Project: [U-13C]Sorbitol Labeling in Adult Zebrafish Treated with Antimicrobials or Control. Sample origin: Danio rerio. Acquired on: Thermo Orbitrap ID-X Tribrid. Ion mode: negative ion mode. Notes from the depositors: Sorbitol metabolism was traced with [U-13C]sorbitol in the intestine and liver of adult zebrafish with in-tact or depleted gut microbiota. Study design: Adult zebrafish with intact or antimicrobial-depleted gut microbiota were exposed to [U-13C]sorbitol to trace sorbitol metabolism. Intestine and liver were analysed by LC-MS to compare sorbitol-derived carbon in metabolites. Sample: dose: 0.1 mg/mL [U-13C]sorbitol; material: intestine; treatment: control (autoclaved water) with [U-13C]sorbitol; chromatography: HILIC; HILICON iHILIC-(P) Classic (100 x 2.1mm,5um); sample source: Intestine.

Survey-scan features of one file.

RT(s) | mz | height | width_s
894 | 89.025 | 1.2e5 | 9
895 | 117.020 | 4.9e3 | 4
895 | 343.044 | 4.6e3 | 16
896 | 123.902 | 9.3e4 | 16
896 | 125.900 | 3.7e4 | 7
896 | 120.038 | 1.1e4 | 6
900 | 125.900 | 3.9e4 | 10
900 | 174.952 | 1.9e4 | 3
901 | 182.989 | 9.2e4 | 13
901 | 78.959 | 4.2e4 | 4
901 | 89.025 | 1.2e5 | 2
901 | 180.030 | 5.3e3 | 100
903 | 141.020 | 1.1e4 | 25
904 | 78.959 | 3.8e4 | 3
906 | 121.031 | 5.0e3 | 24
907 | 174.952 | 1.8e4 | 2
908 | 75.009 | 5.8e3 | 4
908 | 255.107 | 4.6e3 | 16
908 | 256.961 | 4.4e3 | 7
908 | 94.981 | 3.8e4 | 3
908 | 192.023 | 4.2e3 | 10
909 | 78.959 | 4.6e4 | 12
910 | 125.900 | 4.2e4 | 4
910 | 174.101 | 4.6e3 | 13
911 | 191.020 | 1.3e5 | 8
911 | 131.083 | 5.8e4 | 10
911 | 371.050 | 5.4e3 | 16
911 | 141.019 | 1.2e4 | 13
911 | 156.950 | 4.8e3 | 38
913 | 78.959 | 3.6e4 | 4
914 | 131.083 | 4.4e4 | 6
914 | 78.959 | 2.7e4 | 2
914 | 174.952 | 1.8e4 | 7
914 | 121.031 | 5.6e3 | 15
914 | 174.949 | 4.2e3 | 12
916 | 173.109 | 6.6e3 | 18
916 | 173.110 | 4.8e3 | 13
917 | 78.959 | 3.8e4 | 5
917 | 338.989 | 3.4e4 | 8
918 | 89.024 | 1.3e5 | 7
920 | 156.991 | 2.6e4 | 59
921 | 128.036 | 4.1e3 | 5
922 | 141.020 | 9.8e3 | 18
922 | 89.025 | 1.2e5 | 4
924 | 78.959 | 3.6e4 | 10
924 | 121.031 | 4.7e3 | 6
925 | 182.989 | 9.9e4 | 22
926 | 174.952 | 1.8e4 | 5
927 | 89.024 | 1.3e5 | 8
928 | 120.038 | 1.6e4 | 4
928 | 174.952 | 1.6e4 | 5
928 | 112.052 | 6.1e3 | 5
929 | 125.900 | 4.2e4 | 5
929 | 121.031 | 7.6e3 | 4
931 | 142.020 | 1.8e4 | 108
931 | 141.020 | 1.2e4 | 19
932 | 320.978 | 4.7e3 | 7
933 | 68.996 | 4.0e4 | 16
933 | 78.959 | 3.8e4 | 7
934 | 73.029 | 2.3e4 | 2
934 | 89.024 | 1.3e5 | 7
934 | 121.031 | 5.3e3 | 14
936 | 256.961 | 6.6e3 | 10
937 | 99.007 | 8.3e3 | 5
938 | 73.029 | 2.5e4 | 5
940 | 73.030 | 2.3e4 | 5
940 | 99.020 | 4.5e3 | 16
940 | 78.959 | 4.4e4 | 7
940 | 256.902 | 5.2e3 | 56
940 | 570.848 | 4.3e3 | 34
942 | 174.947 | 4.2e3 | 10
943 | 89.024 | 1.4e5 | 14
943 | 94.981 | 4.6e4 | 5
943 | 125.900 | 4.3e4 | 10
943 | 141.021 | 7.5e3 | 3
944 | 174.952 | 2.1e4 | 9
945 | 123.902 | 1.0e5 | 6
945 | 78.959 | 5.3e4 | 4
945 | 68.996 | 3.3e4 | 5
945 | 88.041 | 4.9e3 | 3
945 | 141.013 | 4.2e3 | 4
945 | 521.983 | 4.8e3 | 10
946 | 78.959 | 4.7e4 | 3
946 | 121.031 | 5.9e3 | 11
947 | 141.020 | 1.0e4 | 5
947 | 182.989 | 9.8e4 | 21
949 | 89.025 | 1.2e5 | 3
949 | 78.959 | 4.7e4 | 5
949 | 99.007 | 6.1e3 | 5
950 | 78.959 | 5.3e4 | 7
950 | 402.995 | 2.6e4 | 9
950 | 112.052 | 6.7e3 | 5
951 | 579.027 | 1.3e5 | 9
951 | 289.010 | 3.2e4 | 7
951 | 582.037 | 1.3e4 | 9
951 | 125.900 | 4.1e4 | 4
952 | 78.959 | 4.8e4 | 2
952 | 289.511 | 4.5e3 | 8
956 | 174.952 | 1.7e4 | 10
956 | 123.902 | 1.1e5 | 32
956 | 111.020 | 4.4e3 | 53
957 | 182.989 | 9.1e4 | 21
957 | 114.936 | 4.0e4 | 103
957 | 121.031 | 6.3e3 | 13
958 | 78.959 | 3.5e4 | 4
958 | 120.038 | 1.7e4 | 7
958 | 99.007 | 1.1e4 | 3
958 | 88.041 | 5.9e3 | 5
959 | 125.900 | 4.0e4 | 6
960 | 112.052 | 4.5e3 | 8
960 | 78.959 | 3.5e4 | 4
962 | 174.952 | 1.5e4 | 13
963 | 121.031 | 5.6e3 | 7
965 | 78.959 | 3.2e4 | 8
966 | 89.025 | 1.3e5 | 4
966 | 96.970 | 2.7e4 | 198
966 | 120.038 | 1.8e4 | 8
968 | 89.024 | 1.3e5 | 5
968 | 256.961 | 5.1e3 | 9
971 | 114.936 | 4.4e4 | 8
971 | 112.937 | 2.5e4 | 6
972 | 141.018 | 7.1e3 | 10
972 | 338.989 | 5.1e3 | 9
973 | 125.900 | 4.1e4 | 16
973 | 101.025 | 4.4e3 | 6
974 | 118.993 | 1.2e4 | 99
975 | 89.024 | 1.4e5 | 12
975 | 174.952 | 1.8e4 | 4
976 | 182.989 | 9.3e4 | 34
976 | 78.959 | 3.2e4 | 4
976 | 121.031 | 4.4e3 | 4
976 | 174.948 | 4.3e3 | 2
977 | 94.981 | 4.7e4 | 24
977 | 78.959 | 3.2e4 | 3
977 | 125.900 | 2.9e4 | 6
977 | 99.007 | 5.5e3 | 2
979 | 156.991 | 2.2e4 | 119
979 | 180.030 | 4.5e3 | 10
981 | 87.009 | 4.2e3 | 9
982 | 141.019 | 8.7e3 | 13
982 | 121.031 | 7.0e3 | 12
983 | 89.024 | 1.4e5 | 7
983 | 125.900 | 4.1e4 | 11
983 | 78.959 | 3.5e4 | 6
983 | 174.952 | 1.5e4 | 7
983 | 162.982 | 4.5e4 | 156
988 | 141.020 | 8.9e3 | 40
988 | 254.981 | 7.2e3 | 12
989 | 78.959 | 3.1e4 | 7
989 | 174.952 | 1.6e4 | 6
991 | 75.009 | 5.4e3 | 4
991 | 82.041 | 4.6e3 | 50
992 | 117.019 | 9.2e3 | 177
993 | 99.007 | 6.5e3 | 4
994 | 120.038 | 2.0e4 | 5
994 | 106.041 | 5.5e3 | 4
995 | 89.024 | 1.4e5 | 7
995 | 94.981 | 4.7e4 | 18
995 | 125.900 | 4.4e4 | 3
995 | 78.959 | 2.8e4 | 4
996 | 174.952 | 1.5e4 | 7
996 | 270.007 | 8.1e3 | 11
997 | 78.959 | 2.8e4 | 2
997 | 120.038 | 1.8e4 | 6
997 | 118.993 | 1.2e4 | 10
998 | 123.902 | 1.0e5 | 38
1000 | 125.900 | 4.6e4 | 5
1000 | 114.936 | 4.4e4 | 30
1001 | 89.025 | 1.3e5 | 3
1002 | 89.024 | 1.4e5 | 3
1003 | 78.959 | 2.4e4 | 3
1003 | 141.020 | 1.0e4 | 30
1005 | 121.031 | 6.3e3 | 28
1006 | 174.951 | 1.2e4 | 3
1006 | 78.959 | 3.1e4 | 3
1007 | 89.024 | 1.4e5 | 6
1009 | 114.936 | 4.6e4 | 8
1009 | 120.038 | 1.9e4 | 13
1009 | 99.007 | 6.9e3 | 2
1010 | 89.025 | 1.4e5 | 2
1011 | 118.993 | 1.2e4 | 56
1012 | 121.031 | 7.2e3 | 2
1012 | 89.024 | 1.4e5 | 7
1012 | 78.959 | 2.5e4 | 2
1014 | 283.012 | 4.6e3 | 9
1014 | 123.902 | 9.4e4 | 3
1015 | 78.959 | 3.2e4 | 4
1015 | 125.900 | 3.9e4 | 9
1017 | 121.031 | 6.5e3 | 18
1019 | 182.989 | 8.6e4 | 45
1022 | 125.900 | 4.1e4 | 6
1024 | 78.959 | 2.3e4 | 7
1026 | 89.025 | 1.4e5 | 4
1026 | 174.952 | 1.6e4 | 3
1029 | 125.900 | 3.2e4 | 3
1030 | 78.959 | 2.8e4 | 5
1034 | 89.024 | 1.5e5 | 11
1034 | 73.029 | 2.8e4 | 32
1034 | 141.020 | 8.9e3 | 53
1037 | 89.025 | 1.3e5 | 3
